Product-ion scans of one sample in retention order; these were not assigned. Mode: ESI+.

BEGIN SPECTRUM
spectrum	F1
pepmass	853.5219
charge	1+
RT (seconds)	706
         m/z      rel_int
      85.997           39
      89.878           40
     195.930           42
     201.124           84
     238.180           46
     318.966           45
     425.197          373
     443.208          796
     444.211           56
     468.379           50
     523.703           51
     525.214           86
     536.363          101
     542.211           59
     553.389          430
     607.401          398
     635.395          918
     636.398          102
     657.602           59
     712.522           69
     730.533           51
     736.471           55
     753.504          216
     835.509          221
     853.522          999
END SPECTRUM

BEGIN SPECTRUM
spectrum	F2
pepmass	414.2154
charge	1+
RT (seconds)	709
         m/z      rel_int
      84.081            9
     119.085          129
     201.123            6
     414.215          999
END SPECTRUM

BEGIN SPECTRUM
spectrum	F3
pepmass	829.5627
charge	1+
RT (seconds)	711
         m/z      rel_int
      84.081           62
     165.102           43
     183.113           45
     201.123          999
     202.127           45
     219.134          239
     283.129           36
     301.139           61
     401.239          354
     402.243           32
     411.322          452
     412.325           47
     419.250          398
     420.253           38
END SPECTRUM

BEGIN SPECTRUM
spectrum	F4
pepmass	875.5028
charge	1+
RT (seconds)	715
         m/z      rel_int
     113.871           71
     134.010           55
     140.010           47
     151.185           46
     201.124           73
     238.089           48
     455.115           53
     455.479           70
     743.246           60
     775.489          292
     809.730           60
     875.504          999
END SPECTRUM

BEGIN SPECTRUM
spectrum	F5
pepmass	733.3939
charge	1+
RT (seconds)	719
         m/z      rel_int
      59.049           49
      89.060           34
     177.088          799
     178.092           31
     207.099          983
     239.125           34
     253.141          123
     269.135          206
     283.151          999
     284.155           52
     301.162           43
     329.192          119
END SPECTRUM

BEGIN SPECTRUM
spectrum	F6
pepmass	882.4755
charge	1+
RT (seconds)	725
         m/z      rel_int
      84.081           43
      89.968           39
     119.993           38
     144.081           36
     201.124           50
     203.914           39
     216.202           44
     227.874           36
     255.042           46
     309.054           46
     323.066           38
     382.742           39
     396.821           44
     402.938           39
     424.151           74
     437.149          255
     438.132           83
     454.151          503
     455.158           73
     456.167           55
     467.258           62
     472.161          494
     500.252           55
     537.224           61
     554.165          295
     565.318          173
     582.343          802
     583.346          154
     636.353          180
     664.348          999
     665.353          203
     782.461          233
     882.474          720
END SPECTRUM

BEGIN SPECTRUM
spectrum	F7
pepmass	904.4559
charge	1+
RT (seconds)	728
         m/z      rel_int
     113.869           36
     123.899           30
     125.011           35
     166.050           28
     323.397           33
     359.076           31
     432.654           36
     459.131           51
     473.025           53
     474.450           37
     477.143           55
     513.804           35
     704.346           48
     748.526           35
     804.443          228
     809.774           42
     899.120           45
     904.456          999
END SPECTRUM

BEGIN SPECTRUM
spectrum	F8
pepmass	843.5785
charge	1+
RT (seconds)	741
         m/z      rel_int
      84.081           69
     183.113           50
     201.123          999
     202.127           36
     219.134          215
     283.129           52
     301.139           61
     401.240          352
     419.250          399
     420.254           32
     425.337          414
     426.342           48
END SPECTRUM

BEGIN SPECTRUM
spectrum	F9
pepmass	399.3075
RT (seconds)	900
         m/z      rel_int
     199.073            9
     359.104            8
     399.307          999
END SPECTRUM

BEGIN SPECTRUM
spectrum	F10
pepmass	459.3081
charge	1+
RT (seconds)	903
         m/z      rel_int
      89.060            8
     121.914            5
     133.086           18
     399.329           11
     439.820            5
     459.308          999
END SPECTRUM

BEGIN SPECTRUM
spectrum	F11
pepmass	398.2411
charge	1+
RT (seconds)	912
         m/z      rel_int
     398.241          999
END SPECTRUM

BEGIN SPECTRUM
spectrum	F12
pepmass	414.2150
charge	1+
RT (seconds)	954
         m/z      rel_int
     413.324          105
     414.215          999
     414.327           50
END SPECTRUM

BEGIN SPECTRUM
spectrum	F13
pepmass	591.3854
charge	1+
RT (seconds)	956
         m/z      rel_int
      54.076            7
      89.060           13
      93.019            7
      95.085            8
     113.868            8
     133.086           19
     165.915            9
     185.927            8
     188.931            8
     358.228           11
     455.475           19
     475.789           11
     475.859           11
     519.174           11
     591.387          999
END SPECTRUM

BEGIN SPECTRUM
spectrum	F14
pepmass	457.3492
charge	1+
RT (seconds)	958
         m/z      rel_int
     116.071           20
     380.316           13
     398.327           39
     457.350          999
END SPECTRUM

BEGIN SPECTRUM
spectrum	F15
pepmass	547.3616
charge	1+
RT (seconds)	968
         m/z      rel_int
      89.060           21
     113.867           18
     133.086           20
     265.853           14
     293.142           17
     320.664           14
     322.192           14
     389.146           18
     423.375           17
     440.832           13
     475.200           25
     477.745           15
     501.978           14
     547.361          999
END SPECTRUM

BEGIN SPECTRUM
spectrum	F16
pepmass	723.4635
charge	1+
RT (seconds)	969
         m/z      rel_int
      66.091           25
      72.877           50
      75.879           24
     104.942           36
     113.873           37
     126.966           28
     138.060           39
     150.005           33
     167.205           33
     217.804           31
     219.806           27
     222.959           32
     366.403           36
     377.978           32
     430.437           35
     476.146           45
     584.893           37
     609.188           45
     723.464          999
END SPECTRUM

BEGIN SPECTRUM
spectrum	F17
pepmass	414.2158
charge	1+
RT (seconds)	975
         m/z      rel_int
     413.324          116
     414.216          999
     414.327           63
END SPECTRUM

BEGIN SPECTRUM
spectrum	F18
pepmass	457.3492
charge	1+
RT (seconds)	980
         m/z      rel_int
     116.071           11
     380.315            7
     398.326           22
     457.350          999
END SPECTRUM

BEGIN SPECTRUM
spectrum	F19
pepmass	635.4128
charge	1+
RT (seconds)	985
         m/z      rel_int
      59.066           16
      68.968           19
      71.951           17
      72.876           21
      89.060           19
     113.872           17
     127.027           21
     133.086           25
     143.951           20
     147.028           21
     259.963           21
     353.163           24
     457.499           24
     478.751           21
     541.979           24
     635.413          999
END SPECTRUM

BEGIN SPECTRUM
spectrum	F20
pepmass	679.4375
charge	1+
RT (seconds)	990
         m/z      rel_int
      51.034           14
      52.896           13
      56.902           13
      72.874           15
      77.054           16
      89.060           19
      89.969           21
     133.086           21
     168.944           17
     185.781           17
     192.789           20
     241.744           17
     280.933           19
     316.037           18
     384.674           21
     455.461           30
     469.904           23
     587.362           23
     679.439          999
END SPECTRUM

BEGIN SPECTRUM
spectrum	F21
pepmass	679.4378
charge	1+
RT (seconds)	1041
         m/z      rel_int
      50.953           55
      69.947           75
      72.876           77
      93.023           69
     122.920           79
     137.954           84
     140.173          131
     140.178          107
     140.184           78
     145.059           84
     149.929           87
     189.821           81
     219.775           74
     239.112           80
     248.169           84
     259.165           73
     297.987           94
     417.388          102
     479.741           87
     622.354           92
     624.664           82
     679.441          999
END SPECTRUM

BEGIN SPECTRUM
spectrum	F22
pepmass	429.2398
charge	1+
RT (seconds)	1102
         m/z      rel_int
      72.877          594
      84.089          600
      85.899          583
     113.869          837
     120.896          591
     124.158          587
     130.138          593
     137.929          999
     141.022          644
     173.029          695
     271.721          663
     279.140          686
     345.703          785
     359.030          850
END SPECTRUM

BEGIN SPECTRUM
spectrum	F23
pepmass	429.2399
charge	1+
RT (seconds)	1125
         m/z      rel_int
      79.066          636
     113.867          999
     137.912          752
     144.866          668
     150.154          694
     232.732          702
     403.307          770
     404.227          701
END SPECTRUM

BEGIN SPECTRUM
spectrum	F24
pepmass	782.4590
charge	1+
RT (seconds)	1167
         m/z      rel_int
      81.888           17
     113.867           19
     138.855           19
     148.828           23
     165.989           19
     184.074           26
     192.024           18
     195.003           79
     207.999           90
     211.834           19
     244.788           19
     274.086           24
     308.022           25
     355.142           27
     391.380           23
     454.151           81
     455.474           33
     465.239           26
     483.252          100
     554.252           29
     582.344          167
     619.513           23
     636.355           24
     664.352           70
     666.365           29
     742.033           24
     765.435           40
     782.459          999
END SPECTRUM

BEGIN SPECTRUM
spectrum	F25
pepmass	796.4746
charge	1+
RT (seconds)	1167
         m/z      rel_int
      62.029           18
      72.875           24
      89.969           29
      90.952           21
      97.130           22
     113.868           30
     129.169           24
     133.843           23
     189.196           25
     203.243           28
     278.339           28
     290.748           31
     292.853           25
     339.817           31
     340.131           31
     385.234           32
     445.279           25
     454.156           33
     474.689           27
     475.905           33
     514.271           40
     596.359          168
     678.364          114
     796.475          999
END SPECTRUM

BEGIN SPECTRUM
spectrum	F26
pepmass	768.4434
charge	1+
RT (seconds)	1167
         m/z      rel_int
      53.988           48
      55.905           56
      56.982           57
      57.983           57
      89.001           71
      89.060           63
      89.971           77
      92.120           62
     113.868           57
     200.153           59
     227.048           59
     263.048           58
     325.997           64
     353.184           57
     395.897           59
     438.204           62
     454.151          133
     455.480           75
     469.235           64
     474.453           66
     568.326          119
     768.445          999
END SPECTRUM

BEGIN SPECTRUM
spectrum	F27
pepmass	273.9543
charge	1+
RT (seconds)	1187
         m/z      rel_int
     169.017           47
     187.028           62
     191.941           95
     205.075          242
     209.913           56
     209.952          123
     210.951          159
     214.918          191
     223.085           73
     228.961           46
     231.899           77
     232.928          319
     233.070          999
     250.938           91
     251.080          167
END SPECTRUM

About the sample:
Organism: Micromonospora chokoriensis
Instrument: Q Exactive
Extract: Bligh and Dyer extraction, lower layer, methanol reconstituted
Method: Q Exactive
Medium: A1 agar
Study: Micromonospora DesFerrioxamines
Keywords: Micromonospora, Desferrioxamine, Ferrioxamine
